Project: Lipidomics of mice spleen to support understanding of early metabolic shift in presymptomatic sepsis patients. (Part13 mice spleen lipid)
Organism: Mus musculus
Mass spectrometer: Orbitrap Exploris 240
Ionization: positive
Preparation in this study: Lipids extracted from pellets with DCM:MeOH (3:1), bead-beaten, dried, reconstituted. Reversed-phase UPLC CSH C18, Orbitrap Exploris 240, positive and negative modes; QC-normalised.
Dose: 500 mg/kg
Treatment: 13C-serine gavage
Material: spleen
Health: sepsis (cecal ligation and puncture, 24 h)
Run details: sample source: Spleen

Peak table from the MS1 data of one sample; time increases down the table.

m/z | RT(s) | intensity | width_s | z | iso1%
734.123 | 807 | 3.4e5 | 3 | - | -
1285.699 | 807 | 3.1e5 | 6 | - | -
1078.799 | 807 | 2.9e5 | 3 | - | -
1032.366 | 807 | 2.8e5 | 4 | - | -
774.637 | 808 | 3.2e6 | 8 | 1 | 46
622.614 | 808 | 5.4e5 | 8 | - | -
1067.194 | 808 | 4.0e5 | 3 | - | -
1055.183 | 808 | 3.9e5 | 3 | - | -
1134.787 | 808 | 3.9e5 | 3 | - | -
665.460 | 808 | 3.7e5 | 12 | - | -
901.840 | 808 | 3.5e5 | 3 | - | -
901.673 | 808 | 2.9e5 | 6 | - | -
1089.807 | 808 | 2.8e5 | 5 | - | -
675.534 | 809 | 5.6e5 | 3 | - | -
911.514 | 809 | 5.0e5 | 5 | - | -
728.265 | 809 | 4.0e5 | 4 | - | -
691.506 | 809 | 3.8e5 | 3 | - | -
775.438 | 809 | 3.5e5 | 3 | - | -
1078.399 | 809 | 3.4e5 | 4 | - | -
852.268 | 809 | 3.0e5 | 5 | - | -
670.577 | 809 | 1.2e6 | 4 | 1 | 46
1101.818 | 809 | 4.8e5 | 7 | - | -
1025.261 | 809 | 4.6e5 | 5 | - | -
985.343 | 809 | 3.6e5 | 4 | - | -
882.657 | 809 | 3.6e5 | 6 | - | -
1117.351 | 809 | 3.4e5 | 8 | - | -
1125.235 | 809 | 3.4e5 | 4 | - | -
718.611 | 809 | 3.2e5 | 5 | - | -
1090.409 | 809 | 3.1e5 | 3 | - | -
1090.009 | 809 | 3.1e5 | 4 | - | -
1176.292 | 810 | 2.0e6 | 5 | 1 | 80
1162.284 | 810 | 1.7e6 | 5 | - | -
1084.346 | 810 | 1.3e6 | 3 | 1 | 90
1011.252 | 810 | 1.2e6 | 4 | - | -
877.162 | 810 | 1.1e6 | 3 | 1 | 77
1141.200 | 810 | 9.9e5 | 3 | 1 | 57
1010.250 | 810 | 9.1e5 | 4 | - | -
1140.212 | 810 | 8.7e5 | 3 | - | -
950.202 | 810 | 7.9e5 | 6 | 1 | 53
368.425 | 810 | 7.4e5 | 23 | 1 | 25
1156.184 | 810 | 6.6e5 | 3 | 1 | 87
801.654 | 810 | 6.1e5 | 8 | - | -
1101.613 | 810 | 3.8e5 | 3 | - | -
1167.281 | 810 | 3.7e5 | 3 | - | -
580.567 | 810 | 3.6e5 | 3 | - | -
800.602 | 810 | 3.2e5 | 4 | - | -
1118.222 | 810 | 1.8e6 | 4 | 1 | 95
1164.283 | 810 | 1.8e6 | 5 | - | -
1121.222 | 810 | 1.2e6 | 5 | 1 | 61
1175.284 | 810 | 1.0e6 | 5 | - | -
1174.286 | 810 | 7.1e5 | 4 | - | -
1155.183 | 810 | 5.1e5 | 5 | - | -
704.559 | 810 | 5.0e5 | 3 | - | -
792.165 | 810 | 4.8e5 | 5 | - | -
802.248 | 810 | 4.8e5 | 3 | - | -
1148.251 | 810 | 4.4e5 | 5 | - | -
1148.449 | 810 | 3.9e5 | 3 | - | -
1402.297 | 810 | 2.9e5 | 6 | - | -
940.534 | 810 | 2.8e5 | 3 | - | -
850.670 | 811 | 2.2e6 | 5 | 1 | 50
1223.250 | 811 | 6.3e5 | 20 | - | -
741.196 | 811 | 3.0e5 | 3 | - | -
1192.238 | 811 | 2.9e5 | 5 | - | -
862.287 | 812 | 3.7e6 | 3 | 1 | 69
824.653 | 812 | 2.9e6 | 5 | 1 | 51
782.607 | 812 | 2.1e6 | 4 | 1 | 51
548.504 | 812 | 1.6e6 | 5 | 1 | 40
1103.194 | 812 | 3.8e5 | 7 | 1 | 102
969.733 | 812 | 3.3e5 | 6 | - | -
817.193 | 812 | 3.8e6 | 4 | 1 | 72
980.333 | 812 | 3.3e6 | 4 | 1 | 96
945.200 | 812 | 2.2e6 | 3 | 1 | 91
998.291 | 812 | 1.8e6 | 5 | 1 | 92
930.224 | 812 | 1.7e6 | 3 | 1 | 93
929.223 | 812 | 1.2e6 | 3 | - | -
1284.276 | 812 | 7.9e5 | 8 | 1 | 101
951.289 | 812 | 7.2e5 | 4 | - | -
667.527 | 812 | 5.7e5 | 4 | - | -
1238.263 | 812 | 5.6e5 | 21 | - | -
1236.265 | 812 | 5.2e5 | 4 | - | -
950.286 | 812 | 4.9e5 | 3 | - | -
1446.157 | 812 | 4.9e5 | 5 | 1 | 127
1256.280 | 812 | 4.8e5 | 5 | - | -
569.434 | 812 | 3.9e5 | 6 | - | -
1159.857 | 812 | 3.5e5 | 3 | - | -
808.749 | 812 | 3.2e5 | 5 | - | -
708.512 | 813 | 1.8e6 | 22 | - | -
686.573 | 813 | 1.2e6 | 4 | 1 | 55
662.572 | 813 | 8.7e5 | 4 | 1 | 49
691.528 | 813 | 7.7e5 | 3 | - | -
1386.192 | 813 | 7.3e5 | 3 | - | -
1390.190 | 813 | 7.2e5 | 3 | - | -
707.501 | 813 | 5.9e5 | 4 | - | -
1340.334 | 813 | 4.9e5 | 4 | 1 | 89
1059.256 | 814 | 3.1e6 | 6 | 1 | 85
1058.255 | 814 | 2.7e6 | 6 | - | -
730.575 | 814 | 2.5e6 | 6 | 1 | 45
1387.194 | 814 | 1.1e6 | 3 | 1 | 117
1222.249 | 814 | 6.3e5 | 20 | - | -
1088.343 | 814 | 5.3e5 | 5 | - | -
288.922 | 814 | 4.1e5 | 19 | - | -
1008.359 | 814 | 3.1e6 | 3 | 1 | 93
908.281 | 814 | 2.4e6 | 3 | 1 | 77
889.231 | 814 | 1.9e6 | 3 | 1 | 75
990.242 | 814 | 1.6e6 | 3 | - | -
1116.315 | 814 | 1.3e6 | 3 | - | -
1031.280 | 814 | 9.3e5 | 2 | - | -
878.162 | 814 | 8.7e5 | 3 | - | -
668.618 | 814 | 3.6e5 | 8 | - | -
1140.254 | 815 | 1.2e6 | 3 | - | -
806.606 | 816 | 2.7e6 | 5 | 1 | 36
1114.293 | 816 | 1.8e6 | 3 | - | -
225.043 | 816 | 1.7e6 | 4 | - | -
876.684 | 816 | 1.0e6 | 6 | - | -
972.735 | 816 | 8.9e5 | 4 | - | -
308.026 | 816 | 7.9e5 | 6 | - | -
300.062 | 816 | 7.0e5 | 6 | - | -
268.978 | 817 | 3.4e6 | 5 | - | -
1173.339 | 817 | 3.1e6 | 3 | - | -
285.010 | 817 | 2.7e6 | 4 | - | -
851.639 | 817 | 2.6e6 | 3 | 1 | 65
1131.306 | 817 | 2.3e6 | 3 | 1 | 89
1372.362 | 817 | 2.0e6 | 5 | 1 | 79
429.089 | 817 | 1.8e6 | 4 | 1 | 38
826.668 | 817 | 1.7e6 | 5 | 1 | 68
286.587 | 817 | 1.5e6 | 3 | - | -
287.336 | 817 | 1.4e6 | 3 | - | -
286.577 | 817 | 1.2e6 | 3 | - | -
286.837 | 817 | 1.2e6 | 3 | - | -
287.086 | 817 | 1.1e6 | 4 | - | -
371.101 | 817 | 9.1e5 | 6 | - | -
897.636 | 817 | 8.2e5 | 5 | - | -
415.037 | 817 | 7.9e5 | 5 | - | -
203.086 | 818 | 3.7e6 | 5 | - | -
1147.111 | 818 | 2.9e6 | 3 | - | -
800.653 | 818 | 1.7e6 | 7 | - | -
824.616 | 818 | 1.6e6 | 5 | - | -
1370.364 | 818 | 1.5e6 | 5 | 1 | 91
227.448 | 818 | 1.3e6 | 5 | - | -
287.327 | 818 | 9.3e5 | 3 | - | -
1250.283 | 818 | 3.1e6 | 31 | - | -
801.657 | 818 | 1.4e6 | 2 | - | -
980.333 | 819 | 3.2e6 | 4 | 1 | 96
953.303 | 819 | 2.0e6 | 3 | - | -
696.239 | 819 | 1.3e6 | 3 | - | -
945.199 | 819 | 7.3e5 | 3 | - | -
1164.283 | 820 | 2.9e6 | 5 | 1 | 53
817.193 | 820 | 2.7e6 | 3 | 1 | 77
1119.225 | 820 | 2.5e6 | 3 | 1 | 76
1162.281 | 820 | 2.1e6 | 5 | 1 | 112
955.301 | 820 | 1.3e6 | 3 | - | -
1297.344 | 820 | 1.2e6 | 5 | 1 | 90
998.288 | 820 | 1.0e6 | 3 | 1 | 72
1155.188 | 820 | 1.0e6 | 3 | 1 | 73
732.589 | 820 | 9.7e5 | 8 | 1 | 37
1175.283 | 820 | 7.8e5 | 7 | - | -
1122.222 | 820 | 7.4e5 | 3 | 1 | 37
688.609 | 820 | 6.8e5 | 3 | - | -
1024.363 | 820 | 5.4e5 | 3 | 1 | 96
907.246 | 820 | 5.2e5 | 2 | - | -
1118.225 | 820 | 2.0e6 | 3 | - | -
1176.289 | 820 | 1.9e6 | 4 | - | -
1178.289 | 820 | 1.8e6 | 3 | 1 | 69
1209.280 | 820 | 1.1e6 | 10 | 1 | 70
1199.222 | 820 | 1.0e6 | 7 | - | -
313.274 | 820 | 9.0e5 | 4 | - | -
628.587 | 820 | 8.7e5 | 3 | - | -
1141.207 | 820 | 8.5e5 | 4 | 1 | 90
653.466 | 820 | 6.6e5 | 3 | - | -
300.145 | 820 | 6.1e5 | 8 | - | -
1026.360 | 820 | 6.1e5 | 3 | - | -
1174.285 | 820 | 5.8e5 | 6 | - | -
1001.288 | 820 | 4.7e5 | 4 | - | -
682.486 | 820 | 4.6e5 | 15 | - | -
1225.251 | 820 | 4.0e5 | 5 | - | -
1102.198 | 820 | 3.8e5 | 5 | - | -
228.105 | 820 | 3.5e5 | 15 | - | -
680.481 | 821 | 2.6e6 | 57 | - | -
651.532 | 821 | 1.6e6 | 3 | 1 | 48
646.577 | 821 | 1.5e6 | 3 | 1 | 56
659.484 | 821 | 5.8e5 | 3 | - | -
614.568 | 821 | 5.1e5 | 5 | - | -
1220.041 | 821 | 4.7e5 | 3 | - | -
1084.344 | 821 | 4.4e5 | 3 | - | -
1345.333 | 821 | 2.9e5 | 6 | - | -
1133.275 | 822 | 2.4e6 | 3 | - | -
1132.273 | 822 | 2.1e6 | 3 | - | -
722.528 | 822 | 1.8e6 | 18 | - | -
629.551 | 822 | 9.3e5 | 4 | 1 | 55
1208.283 | 822 | 8.7e5 | 8 | - | -
1324.312 | 822 | 4.2e5 | 5 | 1 | 78
1267.264 | 822 | 4.1e5 | 3 | - | -
1400.301 | 822 | 3.7e5 | 10 | - | -
1117.330 | 822 | 3.3e5 | 5 | - | -
1239.265 | 822 | 3.1e5 | 5 | - | -
852.685 | 822 | 3.1e5 | 12 | - | -
828.649 | 822 | 3.1e5 | 6 | - | -
1442.256 | 822 | 3.0e6 | 5 | 1 | 131
708.512 | 822 | 2.4e6 | 17 | 1 | 48
1414.222 | 822 | 9.8e5 | 3 | 1 | 122
1224.249 | 822 | 7.5e5 | 5 | - | -
1429.237 | 822 | 6.5e5 | 5 | 1 | 109
1186.018 | 822 | 6.2e5 | 3 | 1 | 100
1268.254 | 822 | 6.2e5 | 5 | 1 | 103
1222.250 | 822 | 5.9e5 | 6 | - | -
1206.297 | 822 | 4.7e5 | 8 | 1 | 98
839.700 | 822 | 4.4e5 | 4 | 1 | 57
612.557 | 823 | 3.4e6 | 5 | 1 | 44
842.664 | 823 | 2.3e6 | 6 | 1 | 55
633.486 | 823 | 1.9e6 | 4 | 1 | 40
782.606 | 823 | 1.4e6 | 4 | 1 | 51
756.591 | 823 | 5.0e5 | 5 | 1 | 63
672.592 | 823 | 4.3e5 | 3 | - | -
808.623 | 823 | 3.2e5 | 4 | - | -
804.587 | 823 | 2.8e5 | 5 | - | -
723.531 | 823 | 9.6e5 | 17 | - | -
771.638 | 823 | 5.2e5 | 3 | 1 | 57
654.604 | 823 | 3.5e5 | 3 | - | -
892.679 | 824 | 3.2e6 | 5 | 1 | 60
950.325 | 824 | 2.0e6 | 4 | 1 | 80
690.603 | 824 | 1.6e6 | 3 | 1 | 49
704.619 | 824 | 1.2e6 | 3 | 1 | 54
613.462 | 824 | 7.4e5 | 4 | - | -
645.545 | 824 | 4.3e5 | 3 | - | -
668.618 | 824 | 3.6e5 | 12 | - | -
1401.302 | 824 | 3.5e5 | 14 | - | -
710.518 | 824 | 3.3e5 | 14 | - | -
686.551 | 824 | 3.2e5 | 5 | 1 | 65
1325.174 | 825 | 1.7e6 | 3 | - | -
1324.171 | 825 | 1.2e6 | 3 | - | -
1338.189 | 825 | 1.1e6 | 4 | 1 | 131
964.338 | 825 | 1.1e6 | 3 | 1 | 70
979.354 | 825 | 7.6e5 | 3 | - | -
978.354 | 825 | 6.6e5 | 3 | - | -
1318.071 | 825 | 5.3e5 | 3 | - | -
1320.071 | 825 | 4.4e5 | 3 | - | -
923.413 | 825 | 4.2e5 | 3 | - | -
1317.073 | 825 | 3.4e5 | 3 | - | -
1211.273 | 825 | 5.6e5 | 16 | - | -
1116.349 | 825 | 4.5e5 | 3 | - | -
1264.344 | 825 | 3.6e5 | 8 | 1 | 91
610.184 | 825 | 3.2e5 | 14 | - | -
931.221 | 826 | 2.2e6 | 4 | 1 | 54
693.566 | 826 | 2.1e6 | 4 | 1 | 48
930.222 | 826 | 2.1e6 | 3 | - | -
945.200 | 826 | 2.0e6 | 5 | 1 | 91
929.223 | 826 | 2.0e6 | 4 | - | -
688.612 | 826 | 1.5e6 | 5 | 1 | 47
866.663 | 826 | 1.4e6 | 4 | 1 | 47
1446.159 | 826 | 1.3e6 | 5 | 1 | 125
653.572 | 826 | 6.6e5 | 3 | - | -
939.287 | 826 | 3.0e5 | 3 | - | -
889.233 | 827 | 3.3e6 | 4 | 1 | 86
1132.274 | 827 | 2.4e6 | 6 | 1 | 90
643.528 | 827 | 2.3e6 | 5 | 1 | 53
1243.172 | 827 | 1.7e6 | 7 | 1 | 40
908.279 | 827 | 1.3e6 | 8 | 1 | 87
817.193 | 827 | 9.0e5 | 4 | 1 | 80
1023.219 | 827 | 9.0e5 | 4 | 1 | 69
971.315 | 827 | 6.4e5 | 5 | - | -
951.280 | 827 | 5.5e5 | 3 | - | -
660.505 | 827 | 5.0e5 | 5 | - | -
686.440 | 827 | 4.6e5 | 14 | - | -
848.271 | 827 | 3.9e5 | 5 | - | -
601.517 | 827 | 3.2e5 | 3 | - | -
681.484 | 827 | 1.2e6 | 60 | - | -
1042.225 | 827 | 5.2e5 | 10 | - | -
746.327 | 827 | 4.5e5 | 3 | - | -
1344.241 | 827 | 3.8e5 | 15 | - | -
752.562 | 827 | 3.0e5 | 14 | - | -
1115.313 | 828 | 1.1e6 | 5 | - | -
665.461 | 828 | 4.6e5 | 16 | - | -
1222.332 | 828 | 4.0e5 | 6 | 1 | 114
1114.311 | 829 | 1.0e6 | 4 | - | -
1086.282 | 829 | 5.6e5 | 3 | 1 | 91
758.606 | 829 | 4.6e5 | 3 | - | -
1100.298 | 829 | 4.0e5 | 4 | 1 | 100
701.409 | 829 | 4.0e5 | 15 | - | -
512.416 | 829 | 2.8e5 | 14 | - | -
868.680 | 829 | 2.1e6 | 6 | 1 | 62
616.564 | 829 | 1.4e6 | 3 | 1 | 49
774.601 | 829 | 7.6e5 | 5 | 1 | 51
602.588 | 829 | 5.6e5 | 3 | - | -
643.582 | 829 | 3.8e5 | 3 | - | -
848.719 | 829 | 3.4e5 | 3 | - | -
594.582 | 830 | 2.2e6 | 4 | 1 | 45
620.598 | 830 | 1.6e6 | 4 | 1 | 48
576.572 | 830 | 1.1e6 | 3 | 1 | 37
1370.163 | 830 | 7.2e5 | 3 | 1 | 127
667.671 | 830 | 4.9e5 | 3 | 1 | 57
693.687 | 830 | 4.5e5 | 3 | - | -
1206.320 | 830 | 3.7e5 | 3 | - | -
1371.364 | 830 | 3.3e5 | 5 | - | -
1204.239 | 831 | 3.3e6 | 5 | 1 | 119
1144.221 | 831 | 2.4e6 | 3 | 1 | 49
1259.106 | 831 | 2.2e6 | 4 | 1 | 65
1218.256 | 831 | 2.1e6 | 5 | 1 | 121
1142.221 | 831 | 2.1e6 | 3 | 1 | 98
1257.107 | 831 | 1.7e6 | 4 | 1 | 101
848.638 | 831 | 1.5e6 | 4 | 1 | 63
1427.228 | 831 | 7.8e5 | 3 | 1 | 109
1202.227 | 831 | 7.1e5 | 5 | - | -
696.240 | 831 | 6.8e5 | 4 | 1 | 54
869.755 | 831 | 5.3e5 | 3 | 1 | 48
1197.138 | 831 | 5.2e5 | 5 | 1 | 108
1345.241 | 831 | 4.7e5 | 14 | - | -
1083.184 | 831 | 4.4e5 | 3 | 1 | 81
1115.192 | 831 | 4.3e5 | 3 | - | -
1217.237 | 831 | 3.8e5 | 4 | - | -
950.198 | 831 | 3.8e5 | 8 | 1 | 96
900.651 | 831 | 3.5e5 | 3 | - | -
368.425 | 831 | 3.2e5 | 14 | - | -
224.128 | 831 | 3.2e5 | 14 | - | -
1374.357 | 831 | 2.8e5 | 6 | - | -
792.671 | 831 | 1.5e6 | 4 | 1 | 45
1103.320 | 831 | 1.5e6 | 3 | 1 | 100
1041.249 | 831 | 1.0e6 | 3 | 1 | 55
1159.362 | 831 | 1.0e6 | 5 | 1 | 103
1203.226 | 831 | 9.1e5 | 4 | - | -
1244.139 | 831 | 8.7e5 | 3 | - | -
1262.192 | 831 | 7.9e5 | 5 | 1 | 103
1039.250 | 831 | 7.9e5 | 3 | 1 | 95
1158.362 | 831 | 7.9e5 | 5 | - | -
1119.326 | 831 | 6.9e5 | 5 | 1 | 50
883.771 | 831 | 6.4e5 | 3 | - | -
837.682 | 831 | 6.4e5 | 4 | - | -
800.617 | 831 | 6.3e5 | 5 | - | -
1106.316 | 831 | 6.0e5 | 4 | - | -
1245.124 | 831 | 5.6e5 | 3 | - | -
628.551 | 831 | 5.1e5 | 6 | 1 | 50
894.633 | 831 | 4.7e5 | 3 | - | -
1193.238 | 831 | 4.4e5 | 7 | - | -
1308.255 | 831 | 4.4e5 | 5 | - | -
1043.227 | 831 | 4.3e5 | 15 | - | -
1248.290 | 831 | 4.0e5 | 5 | 1 | 74
1162.361 | 831 | 3.6e5 | 5 | - | -
388.254 | 831 | 3.4e5 | 14 | - | -
468.389 | 831 | 3.2e5 | 14 | - | -
223.064 | 831 | 2.8e5 | 14 | - | -
361.366 | 831 | 2.8e5 | 15 | - | -
789.684 | 832 | 1.6e6 | 4 | 1 | 27
1270.262 | 832 | 1.4e6 | 6 | 1 | 52
659.502 | 832 | 9.6e5 | 4 | - | -
1324.323 | 832 | 7.3e5 | 7 | 1 | 97
1322.327 | 832 | 5.3e5 | 6 | - | -
806.648 | 833 | 3.3e6 | 4 | 1 | 57
1445.383 | 833 | 2.1e6 | 3 | 1 | 108
664.588 | 833 | 1.6e6 | 4 | 1 | 52
1444.381 | 833 | 1.5e6 | 5 | - | -
669.545 | 833 | 9.5e5 | 4 | 1 | 54
1053.209 | 833 | 7.3e5 | 3 | - | -
766.656 | 833 | 5.5e5 | 3 | - | -
685.517 | 833 | 3.9e5 | 3 | - | -
751.561 | 833 | 3.6e5 | 14 | - | -
756.635 | 833 | 3.6e5 | 5 | - | -
1054.222 | 833 | 2.2e6 | 3 | 1 | 97
1068.240 | 833 | 1.4e6 | 3 | 1 | 107
1052.209 | 833 | 6.7e5 | 3 | - | -
850.636 | 833 | 6.5e5 | 5 | - | -
1072.237 | 833 | 5.6e5 | 3 | - | -
698.255 | 834 | 3.7e6 | 4 | 1 | 67
684.570 | 834 | 1.7e6 | 3 | 1 | 53
1287.271 | 834 | 1.0e6 | 16 | - | -
705.689 | 834 | 9.9e5 | 3 | 1 | 53
570.458 | 834 | 3.1e5 | 15 | - | -
738.550 | 835 | 2.8e6 | 65 | - | -
1341.335 | 835 | 1.0e6 | 3 | - | -
1147.125 | 835 | 7.6e5 | 3 | - | -
808.619 | 835 | 7.3e5 | 3 | - | -
620.598 | 835 | 1.7e6 | 3 | - | -
1118.328 | 835 | 1.4e6 | 5 | - | -
1343.335 | 835 | 8.9e5 | 3 | - | -
355.070 | 836 | 2.9e6 | 5 | 1 | 22
1185.308 | 836 | 2.6e6 | 3 | 1 | 76
285.010 | 836 | 1.6e6 | 5 | - | -
1140.208 | 836 | 1.5e6 | 6 | - | -
360.029 | 836 | 1.2e6 | 5 | - | -
1288.271 | 836 | 1.0e6 | 14 | - | -
445.120 | 836 | 7.0e5 | 6 | - | -
1139.202 | 836 | 5.2e5 | 5 | - | -
203.086 | 837 | 3.7e6 | 4 | - | -
1187.305 | 837 | 3.6e6 | 4 | 1 | 63
1224.157 | 837 | 3.5e6 | 3 | - | -
1247.357 | 837 | 3.3e6 | 4 | - | -
299.062 | 837 | 2.7e6 | 5 | - | -
1224.194 | 837 | 2.6e6 | 3 | 3 | 111
1310.194 | 837 | 2.2e6 | 5 | 1 | 117
1366.259 | 837 | 2.1e6 | 3 | 1 | 89
268.979 | 837 | 1.9e6 | 5 | - | -
1206.323 | 837 | 1.8e6 | 4 | 1 | 108
1087.325 | 837 | 1.3e6 | 3 | - | -
1157.183 | 837 | 1.3e6 | 6 | 1 | 60
305.591 | 837 | 1.3e6 | 4 | - | -
305.092 | 837 | 1.2e6 | 3 | - | -
305.841 | 837 | 1.2e6 | 3 | - | -
1373.361 | 837 | 1.2e6 | 5 | - | -
227.451 | 837 | 1.2e6 | 5 | - | -
305.331 | 837 | 1.2e6 | 4 | - | -
305.342 | 837 | 1.1e6 | 4 | - | -
305.581 | 837 | 1.0e6 | 3 | - | -
